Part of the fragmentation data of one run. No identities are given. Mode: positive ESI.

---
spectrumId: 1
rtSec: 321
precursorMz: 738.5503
mz: [184.0734, 265.2509, 281.2481, 423.2778, 439.2705, 545.4912, 680.5197, 703.5171, 721.5234, 738.5438]
I: [35, 21, 40, 27, 32, 40, 39, 113, 418, 1000]

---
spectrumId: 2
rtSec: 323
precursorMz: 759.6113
mz: [184.0732, 701.5604]
I: [279, 1000]

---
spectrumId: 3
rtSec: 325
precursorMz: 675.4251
mz: [184.0725, 657.5257, 675.4226]
I: [223, 8, 1000]

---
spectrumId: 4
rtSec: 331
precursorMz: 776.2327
mz: [281.0518, 297.0835, 341.0163, 355.0713, 371.1020, 429.0903, 445.1212, 503.1068, 741.1945, 776.2351]
I: [124, 50, 113, 288, 345, 175, 199, 144, 167, 1000]

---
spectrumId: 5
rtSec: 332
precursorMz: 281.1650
mz: [123.0343, 149.0228, 150.0265, 151.0283, 206.0904, 207.0910, 281.1673]
I: [44, 631, 852, 1000, 78, 180, 193]

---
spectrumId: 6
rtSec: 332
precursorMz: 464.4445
mz: [74.0977, 149.0250, 163.1121, 165.0898, 252.2601, 264.2690, 289.1812, 429.3728, 447.3485, 464.4378]
I: [266, 141, 88, 175, 70, 435, 95, 1000, 485, 570]

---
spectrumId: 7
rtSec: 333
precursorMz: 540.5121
mz: [59.0625, 224.0623, 311.2816, 437.1870, 464.4427, 505.4479, 523.4413, 523.4670, 540.5062]
I: [173, 24, 29, 11, 53, 37, 37, 37, 1000]

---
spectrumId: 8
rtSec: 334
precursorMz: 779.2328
mz: [184.0727, 185.0747, 356.0696, 357.0667, 371.0990, 372.1070, 373.1055, 445.1197, 447.1147, 779.2294]
I: [932, 142, 87, 97, 119, 108, 111, 74, 114, 1000]

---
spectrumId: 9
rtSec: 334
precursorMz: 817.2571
mz: [59.0637, 219.1819, 470.2272, 688.3984, 711.5357, 758.4194, 758.5681, 759.6075, 800.5179, 817.2545]
I: [50, 67, 51, 92, 35, 36, 79, 54, 114, 1000]

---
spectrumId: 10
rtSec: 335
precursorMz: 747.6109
mz: [184.0723, 689.5577, 747.6024]
I: [238, 1000, 631]

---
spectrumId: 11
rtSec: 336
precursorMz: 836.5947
mz: [165.0907, 184.0711, 429.3718, 776.5137, 778.5391, 836.6005]
I: [74, 90, 65, 33, 1000, 453]

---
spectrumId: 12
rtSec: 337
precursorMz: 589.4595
mz: [59.0624, 81.0711, 571.4584, 587.6219, 589.4614]
I: [106, 5, 28, 7, 1000]

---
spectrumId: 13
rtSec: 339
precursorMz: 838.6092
mz: [184.0715, 578.5179, 780.5568, 838.6122]
I: [84, 65, 1000, 344]

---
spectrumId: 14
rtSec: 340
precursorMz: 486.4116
mz: [59.0620, 71.0868, 85.1035, 155.1814, 169.1908, 199.0984, 253.2871, 353.3073, 469.3874, 469.4171]
I: [130, 90, 115, 122, 104, 308, 506, 412, 1000, 253]

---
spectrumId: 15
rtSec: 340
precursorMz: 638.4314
mz: [88.1124, 223.0501, 279.1207, 335.1794, 453.1253, 509.1851, 565.2458, 621.3132, 638.4271]
I: [124, 31, 31, 32, 44, 180, 136, 1000, 958]

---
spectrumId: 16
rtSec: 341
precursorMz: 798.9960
mz: [149.0244, 184.0729, 279.1748, 391.2720, 391.2885, 392.2883, 615.4506, 745.6118, 763.6169, 798.9896]
I: [97, 1000, 119, 157, 201, 63, 79, 86, 87, 179]

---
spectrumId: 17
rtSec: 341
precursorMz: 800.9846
mz: [219.1739, 728.4664, 784.5267]
I: [1000, 41, 291]

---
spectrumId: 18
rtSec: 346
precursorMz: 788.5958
mz: [184.0729, 730.5393, 788.5935]
I: [131, 1000, 555]

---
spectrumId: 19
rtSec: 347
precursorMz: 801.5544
mz: [184.0723, 219.1739, 699.2616, 728.4652, 784.5259, 801.5576]
I: [34, 583, 18, 18, 121, 1000]

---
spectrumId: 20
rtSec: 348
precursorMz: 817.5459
mz: [179.1064, 184.0738, 219.1735, 688.3975, 730.5407, 744.4590, 758.5703, 759.5690, 800.5165, 817.5474]
I: [41, 67, 200, 36, 142, 80, 39, 222, 17, 1000]

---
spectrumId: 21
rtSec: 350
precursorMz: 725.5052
mz: [542.4902, 666.4825]
I: [540, 1000]

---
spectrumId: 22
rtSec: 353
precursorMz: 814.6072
mz: [184.0729, 756.5541, 814.6054]
I: [104, 1000, 270]

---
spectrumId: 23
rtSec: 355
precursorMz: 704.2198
mz: [124.9999, 184.0731, 185.0758, 685.5639, 686.5666, 702.3340]
I: [59, 1000, 212, 32, 62, 31]

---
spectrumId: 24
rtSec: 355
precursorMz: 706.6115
mz: [184.0733, 185.0766, 186.0774, 187.0822, 688.5743]
I: [1000, 470, 405, 59, 60]

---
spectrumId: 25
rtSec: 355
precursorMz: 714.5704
mz: [184.0720, 542.4903, 573.4910, 666.4857, 703.5748, 704.5750]
I: [360, 237, 228, 415, 1000, 30]

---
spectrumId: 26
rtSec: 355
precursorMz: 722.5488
mz: [184.0746, 280.2614, 462.7993, 502.4940, 520.5101, 656.4510, 682.4425, 693.0036, 693.0253, 722.5495]
I: [26, 12, 13, 53, 65, 9, 18, 45, 28, 1000]

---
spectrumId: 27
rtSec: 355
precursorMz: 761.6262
mz: [184.0736, 703.5750, 761.6224]
I: [206, 1000, 247]

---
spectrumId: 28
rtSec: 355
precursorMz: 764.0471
mz: [184.0718, 542.4936, 666.4877, 704.5906, 705.5850, 725.5560, 726.5605, 734.0348, 743.4694, 764.0547]
I: [305, 154, 218, 195, 995, 1000, 141, 110, 125, 717]

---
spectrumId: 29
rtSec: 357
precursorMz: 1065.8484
mz: [184.0716, 666.4876, 703.5733, 704.5776, 725.5568, 1065.8468]
I: [101, 64, 1000, 81, 528, 400]

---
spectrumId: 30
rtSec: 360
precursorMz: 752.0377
mz: [542.4922, 568.5089, 595.4725, 666.4796, 692.4988, 693.4979, 719.4664, 725.5569, 726.5585, 752.0403]
I: [130, 100, 96, 251, 120, 35, 129, 1000, 79, 430]

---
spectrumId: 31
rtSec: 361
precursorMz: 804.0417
mz: [146.9810, 184.0723, 599.4991, 620.4726, 621.4861, 744.4717, 745.4795, 801.9816, 802.5380, 804.0461]
I: [59, 62, 152, 76, 693, 67, 1000, 53, 83, 121]

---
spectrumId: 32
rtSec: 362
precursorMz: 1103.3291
mz: [542.4938, 666.4816, 725.5577, 726.5786, 778.5291, 804.5595, 1103.3295]
I: [44, 83, 788, 55, 125, 28, 1000]

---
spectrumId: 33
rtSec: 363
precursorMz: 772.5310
mz: [184.0726, 583.4703, 595.4709, 707.4609, 713.4659, 719.4424, 719.4793, 725.5425, 756.5449, 766.5339]
I: [370, 96, 150, 208, 74, 71, 63, 66, 65, 1000]

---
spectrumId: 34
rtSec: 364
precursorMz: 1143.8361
mz: [725.5574, 726.5589, 751.5745, 752.5681, 778.5275, 779.5378, 780.5462, 804.5500, 805.5583, 1143.8251]
I: [235, 192, 98, 85, 147, 102, 52, 101, 92, 1000]

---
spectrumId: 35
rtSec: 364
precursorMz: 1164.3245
mz: [766.5377, 767.5366, 778.5345, 779.5366, 780.5500, 804.5416, 804.5698, 805.5530, 806.5554, 1164.3098]
I: [151, 128, 150, 131, 33, 97, 37, 144, 31, 1000]

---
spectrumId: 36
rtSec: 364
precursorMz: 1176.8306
mz: [404.3889, 745.4656, 751.5783, 766.5322, 767.5413, 778.5370, 779.5474, 804.5493, 805.5545, 1176.8138]
I: [23, 25, 17, 167, 92, 34, 45, 326, 182, 1000]

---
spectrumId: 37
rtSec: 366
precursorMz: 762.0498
mz: [184.0741, 621.4846, 621.9175, 703.5717, 704.5776, 745.5621, 756.5607, 757.5524, 757.5937, 762.0442]
I: [303, 103, 61, 250, 69, 58, 170, 81, 52, 1000]

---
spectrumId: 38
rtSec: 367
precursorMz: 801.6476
mz: [184.0725, 219.1732, 502.3398, 742.5147, 783.6499, 784.5367, 798.5573, 801.6461]
I: [174, 113, 6, 14, 7, 14, 6, 1000]

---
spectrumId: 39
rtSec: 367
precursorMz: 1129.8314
mz: [692.5140, 725.5291, 725.5488, 726.5687, 751.5659, 752.5760, 766.5618, 778.5535, 804.5582, 1129.8456]
I: [63, 47, 208, 104, 299, 175, 70, 34, 68, 1000]

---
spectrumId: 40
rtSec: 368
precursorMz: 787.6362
mz: [184.0725, 185.0758, 727.5740, 728.4794, 729.5854]
I: [412, 30, 92, 36, 1000]

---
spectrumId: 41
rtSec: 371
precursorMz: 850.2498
mz: [184.0730, 281.0518, 341.0176, 355.0688, 371.1017, 429.0892, 445.1223, 503.1064, 815.2160, 850.2490]
I: [49, 60, 61, 242, 211, 106, 127, 37, 105, 1000]

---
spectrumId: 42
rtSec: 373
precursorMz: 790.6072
mz: [184.0724, 732.5529]
I: [211, 1000]

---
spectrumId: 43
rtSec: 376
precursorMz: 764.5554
mz: [184.0734, 579.5361, 623.5046, 764.5443]
I: [130, 348, 674, 1000]

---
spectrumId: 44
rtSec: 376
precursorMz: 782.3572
mz: [86.0978, 125.0001, 184.0731, 184.8575, 184.9634, 185.0661, 185.1689, 496.3404, 526.3300, 780.0776]
I: [48, 107, 1000, 96, 62, 73, 61, 111, 52, 311]

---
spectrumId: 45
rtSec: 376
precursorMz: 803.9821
mz: [146.9824, 184.0732, 185.0759, 599.4965, 621.4866, 745.4822, 758.5805, 782.5714, 783.5764, 784.5730]
I: [40, 651, 63, 85, 910, 1000, 106, 495, 442, 89]

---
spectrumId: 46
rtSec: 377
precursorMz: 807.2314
mz: [184.0733, 185.0760, 804.9969]
I: [1000, 121, 41]

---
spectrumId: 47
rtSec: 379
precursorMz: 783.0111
mz: [86.0974, 124.9998, 184.0724, 185.0743, 496.3395, 780.0746]
I: [38, 85, 1000, 48, 37, 79]

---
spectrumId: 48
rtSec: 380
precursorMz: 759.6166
mz: [86.0975, 124.9999, 184.0725, 184.8567, 184.9612, 185.0748, 496.3382, 497.3429, 576.5068, 757.1529]
I: [46, 107, 1000, 64, 46, 392, 36, 57, 37, 237]

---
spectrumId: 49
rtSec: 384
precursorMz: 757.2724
mz: [184.0734, 185.0757]
I: [1000, 121]

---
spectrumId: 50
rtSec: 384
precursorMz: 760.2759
mz: [125.0003, 184.0735, 185.0765, 186.0780, 758.1530]
I: [59, 1000, 340, 101, 44]

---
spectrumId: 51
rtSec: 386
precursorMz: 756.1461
mz: [184.0722, 185.0759, 754.1698]
I: [1000, 46, 31]

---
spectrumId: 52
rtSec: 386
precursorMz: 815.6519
mz: [184.0719, 502.3419, 504.3485, 526.3428, 632.5095, 755.4879, 756.5020, 758.5635, 813.0452]
I: [1000, 36, 64, 37, 47, 41, 70, 57, 31]

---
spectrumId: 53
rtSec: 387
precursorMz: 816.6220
mz: [184.0722, 758.5702, 816.6138]
I: [141, 1000, 399]

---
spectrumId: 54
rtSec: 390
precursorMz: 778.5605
mz: [184.0726, 502.3300, 503.3275, 579.5368, 637.5202, 778.5665]
I: [111, 7, 8, 151, 228, 1000]

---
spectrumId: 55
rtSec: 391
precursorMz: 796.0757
mz: [184.0725, 579.5316, 623.5020, 624.5008, 747.4896, 748.5090, 784.5855, 785.5867, 790.5760, 796.0726]
I: [968, 207, 111, 66, 176, 77, 1000, 923, 78, 212]

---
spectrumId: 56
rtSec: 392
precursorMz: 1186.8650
mz: [758.5649, 780.5569, 784.5799, 785.5921, 806.5660, 807.5734, 808.5869, 809.5767, 830.5712, 1186.8611]
I: [203, 357, 573, 232, 838, 415, 309, 207, 290, 1000]

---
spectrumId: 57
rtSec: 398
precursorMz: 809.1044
mz: [125.0000, 184.0734, 185.0755]
I: [34, 1000, 41]

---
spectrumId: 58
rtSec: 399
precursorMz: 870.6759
mz: [184.0709, 729.4821, 783.5795, 784.5900, 785.5817, 788.5566, 799.5995, 811.6115, 812.6093, 870.6678]
I: [102, 147, 41, 31, 51, 527, 51, 90, 903, 1000]

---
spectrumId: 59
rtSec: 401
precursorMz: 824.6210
mz: [184.0732, 766.5767, 824.6106]
I: [178, 943, 1000]

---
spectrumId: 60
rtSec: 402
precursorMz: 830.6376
mz: [184.0735, 647.5015, 743.5820, 771.4954, 772.5866]
I: [332, 125, 59, 142, 1000]

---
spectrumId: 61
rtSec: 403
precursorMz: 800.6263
mz: [184.0724, 742.5748]
I: [177, 1000]

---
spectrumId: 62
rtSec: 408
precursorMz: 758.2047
mz: [184.0734, 185.0760]
I: [1000, 32]

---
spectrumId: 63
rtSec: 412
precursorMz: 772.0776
mz: [184.0729, 185.0765, 599.4997, 600.5037, 723.4922, 724.4961, 760.5844, 761.5887, 772.0755]
I: [1000, 118, 54, 36, 70, 61, 583, 508, 161]

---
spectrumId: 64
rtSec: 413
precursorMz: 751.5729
mz: [361.2743, 362.2772, 387.2878, 388.2932, 390.2751, 391.2793, 484.2808, 485.2874, 610.5252, 733.5358]
I: [910, 1000, 49, 69, 765, 654, 78, 107, 850, 106]

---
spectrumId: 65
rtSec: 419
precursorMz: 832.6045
mz: [146.9801, 184.0713, 627.5374, 649.5164, 773.5085]
I: [35, 53, 81, 884, 1000]

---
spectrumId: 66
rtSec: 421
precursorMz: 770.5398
mz: [184.0734, 341.3060, 342.3100, 627.5353, 628.5370, 629.5415, 768.1406]
I: [694, 35, 48, 91, 175, 1000, 34]

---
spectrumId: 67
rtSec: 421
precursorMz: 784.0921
mz: [184.0733, 185.0775]
I: [1000, 50]

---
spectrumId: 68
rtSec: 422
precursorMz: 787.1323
mz: [86.0978, 125.0000, 184.0729, 185.0749, 524.3699, 784.0945]
I: [42, 97, 1000, 60, 34, 55]

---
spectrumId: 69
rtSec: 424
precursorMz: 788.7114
mz: [125.0001, 184.0733, 185.0761, 186.0779, 786.0950]
I: [53, 1000, 544, 286, 154]

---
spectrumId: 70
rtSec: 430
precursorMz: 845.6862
mz: [184.0723, 786.5987, 787.6061]
I: [123, 83, 1000]

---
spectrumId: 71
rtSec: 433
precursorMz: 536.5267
mz: [252.2667, 253.2689, 264.2700, 265.2719, 266.2759, 281.0479, 283.2841, 284.2807, 518.5206, 536.5320]
I: [24, 25, 133, 247, 136, 18, 41, 16, 74, 1000]

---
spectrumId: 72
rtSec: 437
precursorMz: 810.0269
mz: [184.0729, 604.5354, 626.5215, 626.5714, 750.5406, 784.5856, 785.5846, 785.6415, 807.6318]
I: [1000, 31, 77, 101, 252, 134, 44, 47, 69]

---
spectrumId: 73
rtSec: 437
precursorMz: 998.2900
mz: [281.0481, 341.0176, 355.0681, 371.0993, 429.0861, 445.1184, 503.1053, 519.1356, 963.2429, 998.2917]
I: [50, 25, 132, 158, 123, 110, 43, 23, 106, 1000]

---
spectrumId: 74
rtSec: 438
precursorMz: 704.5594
mz: [184.0723, 185.0724, 563.5352, 704.5671]
I: [126, 26, 725, 1000]

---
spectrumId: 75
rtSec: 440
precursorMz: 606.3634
mz: [223.0517, 224.0550, 271.2063, 272.2092, 279.1150, 280.1183, 335.1780, 336.1811, 494.1945, 550.2562]
I: [401, 202, 330, 423, 1000, 841, 664, 843, 210, 337]

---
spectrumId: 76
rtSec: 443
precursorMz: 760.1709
mz: [184.0735, 185.0773]
I: [1000, 40]

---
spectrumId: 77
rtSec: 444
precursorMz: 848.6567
mz: [184.0734, 185.0785, 789.6147, 790.6201, 848.6519]
I: [116, 12, 52, 368, 1000]

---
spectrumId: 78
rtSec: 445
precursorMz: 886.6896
mz: [184.0760, 431.3872, 439.2721, 703.5507, 785.6379, 786.5933, 786.6553, 826.5728, 883.8254, 886.6801]
I: [73, 146, 363, 88, 191, 115, 54, 78, 59, 1000]

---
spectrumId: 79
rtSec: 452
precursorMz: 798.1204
mz: [184.0724, 185.0763, 762.6195, 784.5891, 785.5955, 785.6508, 785.6738, 788.6181, 789.6198, 790.6187]
I: [1000, 112, 47, 194, 70, 45, 54, 179, 47, 40]

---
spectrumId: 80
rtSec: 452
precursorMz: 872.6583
mz: [184.0723, 813.5736, 814.6326, 872.6553]
I: [110, 17, 522, 1000]

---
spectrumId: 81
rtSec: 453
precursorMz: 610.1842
mz: [221.0840, 267.0026, 281.0527, 311.2566, 337.2686, 339.2893, 355.0704, 575.5010, 593.5128, 610.1844]
I: [62, 69, 75, 348, 64, 421, 389, 667, 59, 1000]

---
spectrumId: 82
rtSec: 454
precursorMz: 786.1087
mz: [184.0731, 767.6457]
I: [1000, 41]

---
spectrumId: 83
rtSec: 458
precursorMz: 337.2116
mz: [59.0620, 81.0700, 95.0868, 121.1027, 147.1181, 337.2103]
I: [1000, 35, 40, 54, 47, 708]

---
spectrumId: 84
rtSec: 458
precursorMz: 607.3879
mz: [327.0735, 383.1405, 439.2025, 495.2683, 551.3304, 607.3856]
I: [34, 82, 198, 466, 383, 1000]

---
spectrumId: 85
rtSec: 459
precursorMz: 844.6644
mz: [184.0725, 661.5591, 784.5760, 785.5433, 786.6002]
I: [87, 80, 32, 380, 1000]

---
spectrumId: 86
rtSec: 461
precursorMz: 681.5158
mz: [495.2632, 496.2703, 551.3256, 552.3315, 607.3903, 608.3960, 664.4586]
I: [59, 112, 47, 168, 32, 271, 1000]

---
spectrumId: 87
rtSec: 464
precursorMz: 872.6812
mz: [184.0726, 814.6319]
I: [113, 1000]

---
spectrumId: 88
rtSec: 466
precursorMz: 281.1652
mz: [121.0283, 122.0313, 123.0326, 149.0222, 150.0258, 151.0278, 205.0862, 206.0900, 207.0910, 281.1649]
I: [39, 33, 40, 563, 812, 1000, 49, 92, 181, 244]

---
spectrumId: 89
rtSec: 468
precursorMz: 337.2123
mz: [59.0627, 279.1007, 337.2103]
I: [1000, 40, 538]

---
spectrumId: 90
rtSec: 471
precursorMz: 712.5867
mz: [241.1926, 337.2715, 339.2888, 341.2969, 413.3014, 415.3159, 415.3390, 677.5560, 695.5680, 712.5900]
I: [24, 148, 203, 21, 112, 38, 34, 121, 256, 1000]

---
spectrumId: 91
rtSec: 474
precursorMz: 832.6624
mz: [184.0731, 649.5222, 773.5129, 774.6393, 832.6639]
I: [27, 30, 36, 172, 1000]

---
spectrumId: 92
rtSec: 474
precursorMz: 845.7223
mz: [184.0728, 787.5919, 787.6682, 845.7181]
I: [155, 53, 1000, 235]

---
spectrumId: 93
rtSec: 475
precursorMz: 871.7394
mz: [184.0721, 812.5687, 813.6849, 871.7352]
I: [125, 51, 1000, 219]

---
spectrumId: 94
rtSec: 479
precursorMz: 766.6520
mz: [146.9786, 184.0726, 581.5316, 586.5892, 586.6152, 625.5414, 707.4810, 707.5372, 749.5021, 764.1562]
I: [108, 1000, 910, 251, 149, 112, 385, 148, 153, 154]

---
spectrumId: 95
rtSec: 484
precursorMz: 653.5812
mz: [59.0628, 338.2709, 356.2867, 356.3086, 381.3050, 408.3144, 603.5369, 618.5483, 618.5634, 635.6090]
I: [1000, 323, 300, 374, 310, 622, 951, 395, 384, 600]

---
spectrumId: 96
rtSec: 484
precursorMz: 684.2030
mz: [147.0660, 207.0312, 221.0844, 267.0010, 281.0510, 295.1019, 341.0152, 355.0682, 429.0887, 684.2039]
I: [11, 18, 38, 15, 24, 10, 146, 80, 222, 1000]

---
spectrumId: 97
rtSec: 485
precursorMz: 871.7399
mz: [184.0725, 812.5720, 813.6813, 871.7347]
I: [148, 46, 1000, 194]

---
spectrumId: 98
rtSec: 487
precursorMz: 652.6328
mz: [301.1412, 337.2715, 379.2787, 407.3108, 493.4157, 547.4794, 617.5506, 634.6664, 635.5040, 635.6066]
I: [126, 161, 188, 171, 328, 298, 1000, 135, 129, 116]

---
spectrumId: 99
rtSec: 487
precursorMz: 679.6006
mz: [59.0619, 408.3148, 574.5056, 603.5863, 620.5978, 621.5936, 643.6440, 662.5395, 677.4500, 679.6016]
I: [160, 12, 15, 8, 7, 6, 6, 11, 11, 1000]

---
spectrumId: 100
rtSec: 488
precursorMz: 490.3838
mz: [88.1135, 89.0620, 100.1131, 108.0731, 455.3650, 473.2928, 490.3838]
I: [31, 62, 646, 69, 71, 72, 1000]

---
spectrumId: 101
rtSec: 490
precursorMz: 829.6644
mz: [184.0734, 185.0760, 640.5953, 649.6420, 652.5993, 764.5947, 769.5870, 776.5978, 811.6864, 823.6694]
I: [598, 124, 60, 70, 85, 229, 67, 173, 127, 1000]

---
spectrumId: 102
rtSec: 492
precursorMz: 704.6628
mz: [59.0628, 88.1157, 124.9988, 184.0722, 185.0735, 435.3519, 628.5815, 628.6133, 686.5887, 704.6678]
I: [102, 6, 9, 113, 23, 12, 25, 29, 21, 1000]

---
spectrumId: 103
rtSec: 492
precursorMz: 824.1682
mz: [640.6005, 641.6027, 764.5912, 765.5964, 824.1671]
I: [641, 109, 1000, 197, 90]

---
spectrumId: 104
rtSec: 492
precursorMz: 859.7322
mz: [184.0736, 801.6856, 859.7318]
I: [133, 1000, 338]

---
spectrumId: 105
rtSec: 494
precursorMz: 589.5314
mz: [59.0615, 311.1554, 311.2512, 370.3522, 417.3305, 589.5229]
I: [211, 10, 39, 53, 34, 1000]

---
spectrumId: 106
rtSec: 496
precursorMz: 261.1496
mz: [98.9746, 98.9842, 99.9790, 140.0009, 158.9937, 160.0028, 160.0428, 201.0580, 226.1493, 261.1508]
I: [737, 257, 387, 610, 553, 392, 326, 658, 310, 1000]

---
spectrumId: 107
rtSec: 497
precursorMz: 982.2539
mz: [281.0497, 297.0811, 355.0712, 371.1033, 429.0897, 445.1247, 503.1024, 519.1274, 922.6630, 982.2598]
I: [43, 12, 115, 156, 76, 96, 13, 14, 19, 1000]

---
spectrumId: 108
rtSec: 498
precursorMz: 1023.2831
mz: [59.0630, 413.2700, 631.5736, 633.4797, 823.6535, 823.6888, 835.6638, 993.0923, 993.1422, 1023.2812]
I: [24, 45, 39, 39, 32, 11, 77, 28, 7, 1000]

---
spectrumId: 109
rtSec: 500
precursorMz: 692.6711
mz: [59.0624, 301.1382, 302.1447, 413.2666, 414.2697, 616.6016, 657.5751, 692.6681]
I: [61, 225, 175, 475, 728, 32, 32, 1000]

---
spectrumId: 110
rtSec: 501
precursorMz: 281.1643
mz: [121.0278, 122.0313, 149.0227, 150.0260, 151.0279, 205.0859, 206.0896, 207.0907, 281.1651]
I: [35, 40, 558, 827, 1000, 35, 78, 183, 260]

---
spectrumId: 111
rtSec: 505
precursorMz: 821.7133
mz: [184.0739, 638.6417, 762.6354, 763.6036, 821.7075]
I: [9, 60, 171, 36, 1000]

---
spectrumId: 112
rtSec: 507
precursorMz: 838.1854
mz: [654.6130, 655.6182, 778.6068, 779.6112, 838.1824]
I: [737, 118, 1000, 283, 169]

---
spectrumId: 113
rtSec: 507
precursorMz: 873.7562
mz: [184.0726, 815.7001, 873.7481]
I: [128, 1000, 251]

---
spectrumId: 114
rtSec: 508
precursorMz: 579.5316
mz: [301.1410, 579.5344]
I: [1000, 338]

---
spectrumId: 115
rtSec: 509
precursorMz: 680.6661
mz: [59.0624, 409.3316, 495.2672, 547.4738, 551.3284, 575.5035, 604.6008, 607.3915, 663.4537, 680.6672]
I: [113, 36, 60, 33, 78, 34, 35, 107, 372, 1000]

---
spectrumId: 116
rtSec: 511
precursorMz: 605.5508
mz: [236.2372, 237.2392, 250.2478, 264.2689, 265.2706, 279.1137, 282.2858, 283.2744, 335.1799, 587.5938]
I: [484, 249, 90, 1000, 831, 177, 90, 108, 102, 501]

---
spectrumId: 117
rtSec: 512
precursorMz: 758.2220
mz: [147.0657, 184.0730, 221.0844, 281.0511, 341.0179, 355.0710, 415.0358, 429.0904, 503.1087, 758.2233]
I: [14, 35, 30, 147, 67, 49, 53, 84, 116, 1000]

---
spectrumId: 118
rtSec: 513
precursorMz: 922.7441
mz: [301.1382, 644.5918, 654.6248, 778.6103, 837.6855, 863.5950, 864.6908]
I: [32, 1000, 56, 114, 613, 40, 31]

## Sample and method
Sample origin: Homo sapiens
Study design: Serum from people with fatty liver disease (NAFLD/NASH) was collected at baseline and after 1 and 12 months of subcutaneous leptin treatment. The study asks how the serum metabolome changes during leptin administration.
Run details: treatment: subcutaneous leptin; material: serum; clinical group: fatty liver disease (NAFLD); time: 1 month; method: positive mode QTOF
Study: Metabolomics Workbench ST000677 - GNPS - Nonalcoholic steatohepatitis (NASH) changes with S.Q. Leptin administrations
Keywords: Metabolomics Workbench, ST000677, MS analysis
Repository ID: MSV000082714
